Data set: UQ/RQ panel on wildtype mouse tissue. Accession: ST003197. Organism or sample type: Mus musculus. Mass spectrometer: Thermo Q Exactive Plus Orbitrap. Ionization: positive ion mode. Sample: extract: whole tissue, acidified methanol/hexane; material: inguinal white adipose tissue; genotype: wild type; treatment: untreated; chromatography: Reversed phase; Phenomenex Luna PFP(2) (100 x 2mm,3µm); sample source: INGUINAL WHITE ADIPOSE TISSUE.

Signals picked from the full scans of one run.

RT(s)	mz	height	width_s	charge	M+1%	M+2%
510	628.5	2.4e4	3	-	-	-
510	659.5	1.5e4	1	-	-	-
510	661.5	1.2e4	4	-	-	-
510	744.6	1.4e4	3	-	-	-
511	817.6	1.2e4	2	1	69	-
511	611.5	1.0e4	9	-	-	-
511	667.6	9.1e3	10	-	-	-
511	874.8	1.3e4	1	1	68	-
511	700.5	1.1e4	13	-	-	-
511	900.8	1.8e4	3	-	-	-
511	757.6	1.6e4	1	-	-	-
511	601.5	1.9e4	3	-	-	-
511	610.6	1.9e4	1	1	52	-
511	771.6	1.2e4	2	-	-	-
511	904.8	9.9e3	1	-	-	-
511	662.7	9.9e3	2	-	-	-
511	958.7	9.3e3	4	-	-	-
511	641.6	8.6e3	1	-	-	-
511	843.7	1.7e4	1	-	-	-
511	773.5	1.7e4	1	-	-	-
512	657.5	1.5e4	2	-	-	-
512	877.7	1.8e4	4	-	-	-
512	815.6	1.5e4	8	-	-	-
512	659.5	1.4e4	2	-	-	-
512	857.7	2.8e4	2	-	-	-
512	638.6	2.0e4	1	-	-	-
512	757.6	1.7e4	2	-	-	-
512	843.7	1.7e4	2	-	-	-
512	888.7	1.7e4	3	-	-	-
512	704.5	1.4e4	19	-	-	-
512	874.8	1.3e4	2	-	-	-
512	972.7	1.1e4	6	-	-	-
512	668.6	3.3e4	4	-	-	-
512	616.6	2.7e4	32	-	-	-
512	674.5	1.4e4	4	-	-	-
512	611.6	9.7e3	1	-	-	-
512	943.7	2.6e4	1	-	-	-
512	658.5	1.9e4	4	-	-	-
512	629.5	1.8e4	1	-	-	-
512	646.8	1.3e4	2	-	-	-
512	749.5	1.3e4	2	-	-	-
512	627.5	9.0e3	2	-	-	-
513	903.7	1.6e4	2	-	-	-
513	730.6	1.6e4	5	-	-	-
513	829.6	1.2e4	1	-	-	-
513	779.6	1.1e4	3	-	-	-
513	724.5	1.0e4	8	-	-	-
513	714.7	9.9e3	1	-	-	-
513	699.5	9.7e3	4	-	-	-
513	662.6	9.2e3	3	-	-	-
513	686.5	1.2e4	5	-	-	-
513	656.5	9.7e3	2	-	-	-
513	773.6	2.1e4	1	-	-	-
513	900.8	1.5e4	2	-	-	-
513	815.6	1.2e4	2	-	-	-
513	852.7	1.1e4	2	-	-	-
513	956.7	9.7e3	10	-	-	-
513	684.4	8.8e3	3	-	-	-
513	857.7	3.4e4	1	-	-	-
513	628.5	2.2e4	4	-	-	-
513	657.5	1.6e4	1	-	-	-
513	659.5	1.5e4	1	-	-	-
513	705.5	1.4e4	8	-	-	-
513	652.5	1.4e4	9	-	-	-
513	641.6	8.7e3	1	-	-	-
513	675.5	1.8e4	8	-	-	-
513	817.6	1.6e4	2	-	-	-
513	653.5	1.4e4	23	-	-	-
513	829.6	1.4e4	1	-	-	-
513	798.6	1.3e4	2	-	-	-
513	631.6	1.1e4	5	-	-	-
513	977.7	1.0e4	1	-	-	-
513	794.6	9.7e3	10	-	-	-
513	633.6	9.5e3	2	-	-	-
513	643.5	9.4e3	8	-	-	-
513	771.6	1.1e4	3	-	-	-
513	873.7	1.1e4	7	-	-	-
514	610.6	2.2e4	3	-	-	-
514	874.8	1.2e4	2	1	80	-
514	857.7	2.9e4	1	-	-	-
514	757.6	1.7e4	1	-	-	-
514	657.5	1.6e4	1	-	-	-
514	661.5	1.2e4	1	-	-	-
514	659.5	1.2e4	1	-	-	-
514	773.6	2.5e4	1	-	-	-
514	745.5	1.7e4	1	-	-	-
514	661.5	1.2e4	4	-	-	-
514	790.6	1.0e4	5	-	-	-
514	656.5	9.7e3	2	-	-	-
514	613.6	2.7e4	1	-	-	-
514	943.7	2.3e4	2	-	-	-
514	638.6	2.3e4	3	-	-	-
514	642.5	1.7e4	25	-	-	-
514	904.8	1.2e4	2	-	-	-
514	765.5	1.0e4	10	-	-	-
514	662.7	1.0e4	1	-	-	-
514	966.7	9.4e3	4	-	-	-
514	714.7	9.3e3	1	-	-	-
514	633.6	8.9e3	1	-	-	-
514	843.7	1.9e4	2	1	59	-
